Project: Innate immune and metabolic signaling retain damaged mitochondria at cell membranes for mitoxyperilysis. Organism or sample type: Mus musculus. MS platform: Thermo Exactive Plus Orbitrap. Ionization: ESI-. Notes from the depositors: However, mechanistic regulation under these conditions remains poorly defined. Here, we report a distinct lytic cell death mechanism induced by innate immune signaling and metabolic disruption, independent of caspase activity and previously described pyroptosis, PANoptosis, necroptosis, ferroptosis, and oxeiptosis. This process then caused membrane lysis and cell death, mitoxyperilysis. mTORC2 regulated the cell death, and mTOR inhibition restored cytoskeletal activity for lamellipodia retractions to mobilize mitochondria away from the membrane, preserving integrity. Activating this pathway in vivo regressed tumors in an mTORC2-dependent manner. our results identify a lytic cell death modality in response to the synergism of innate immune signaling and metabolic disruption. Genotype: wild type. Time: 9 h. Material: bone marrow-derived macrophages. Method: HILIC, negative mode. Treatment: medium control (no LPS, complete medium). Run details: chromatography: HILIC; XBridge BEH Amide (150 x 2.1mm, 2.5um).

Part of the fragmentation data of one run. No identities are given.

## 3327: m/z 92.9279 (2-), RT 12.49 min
- above 30% of base peak: 92.9280
- below 5%: 97.3144

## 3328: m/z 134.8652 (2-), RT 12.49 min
- above 30% of base peak: 134.8655
- below 5%: 92.0253

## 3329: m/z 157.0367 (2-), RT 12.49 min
- above 30% of base peak: 114.0310,97.0044
- 5-30%: 157.0369,71.0247,140.0104
- below 5%: 91.6322

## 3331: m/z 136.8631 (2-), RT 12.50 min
- above 30% of base peak: 136.8629
- 5-30%: 93.0458
- below 5%: 91.6330

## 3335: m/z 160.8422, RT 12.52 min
- above 30% of base peak: 160.8423

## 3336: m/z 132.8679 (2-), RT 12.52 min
- above 30% of base peak: 132.8680
- below 5%: 132.9002

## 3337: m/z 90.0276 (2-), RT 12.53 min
- above 30% of base peak: 90.0277
- below 5%: 72.0169,88.0120

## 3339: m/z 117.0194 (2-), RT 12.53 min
- above 30% of base peak: 73.0292,117.0195
- 5-30%: 99.0088

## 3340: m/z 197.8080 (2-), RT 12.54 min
- above 30% of base peak: 162.8394,197.8082,160.8423
- 5-30%: 72.9428

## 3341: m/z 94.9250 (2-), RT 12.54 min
- above 30% of base peak: 94.9251,79.9571
- below 5%: 76.9697

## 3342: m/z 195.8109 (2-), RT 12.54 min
- above 30% of base peak: 160.8423,195.8112
- 5-30%: 72.9428,70.9457
- below 5%: 154.0624,91.6315

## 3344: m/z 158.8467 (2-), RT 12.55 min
- above 30% of base peak: 158.8469
- below 5%: 97.0658,116.9287,115.0765,114.9492,116.0352,59.0133,99.0087,61.9878,97.0043,146.8489,84.6514,150.4639,144.0066,99.5298,111.0568,90.1779,67.4993,59.5909

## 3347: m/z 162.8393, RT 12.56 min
- above 30% of base peak: 162.8391

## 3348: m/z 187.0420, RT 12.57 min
- above 30% of base peak: 187.0421,115.0209
- below 5%: 71.0135

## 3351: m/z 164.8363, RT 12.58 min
- above 30% of base peak: 164.8370

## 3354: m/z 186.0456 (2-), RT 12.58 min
- above 30% of base peak: 186.0458,114.0245
- below 5%: 115.0208,71.0134

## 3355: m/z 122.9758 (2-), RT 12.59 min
- above 30% of base peak: 122.9759,79.9571,94.9809
- below 5%: 64.9697

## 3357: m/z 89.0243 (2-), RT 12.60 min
- above 30% of base peak: 89.0243
- below 5%: 71.0134,87.0087

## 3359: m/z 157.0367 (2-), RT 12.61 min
- above 30% of base peak: 114.0310,97.0044
- 5-30%: 157.0369,71.0247,140.0103

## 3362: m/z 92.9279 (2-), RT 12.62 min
- above 30% of base peak: 92.9280
- 5-30%: 93.0346,93.0458
- below 5%: 91.6330

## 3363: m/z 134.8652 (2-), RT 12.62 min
- above 30% of base peak: 134.8655
- below 5%: 92.0254

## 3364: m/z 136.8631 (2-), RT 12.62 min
- above 30% of base peak: 136.8629
- 5-30%: 93.0458
- below 5%: 91.6344,91.6313

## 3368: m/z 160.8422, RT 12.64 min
- above 30% of base peak: 160.8423

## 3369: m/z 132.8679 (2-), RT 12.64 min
- above 30% of base peak: 132.8680

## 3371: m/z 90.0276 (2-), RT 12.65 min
- above 30% of base peak: 90.0277
- below 5%: 72.0169,88.0120

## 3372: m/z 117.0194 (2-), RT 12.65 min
- above 30% of base peak: 73.0292,117.0194
- 5-30%: 99.0088

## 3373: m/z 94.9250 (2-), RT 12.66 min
- above 30% of base peak: 94.9251,79.9571
- below 5%: 76.9697

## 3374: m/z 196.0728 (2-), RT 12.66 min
- above 30% of base peak: 154.0624,160.8423,110.0724,196.0730
- 5-30%: 93.0458,178.0624,136.0517,70.9457,72.9428,152.0829

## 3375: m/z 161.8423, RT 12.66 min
- above 30% of base peak: 161.8425
- 5-30%: 119.0364

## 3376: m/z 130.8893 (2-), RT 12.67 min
- above 30% of base peak: 130.8894
- 5-30%: 87.0450
- below 5%: 113.0246,69.0342,85.0655
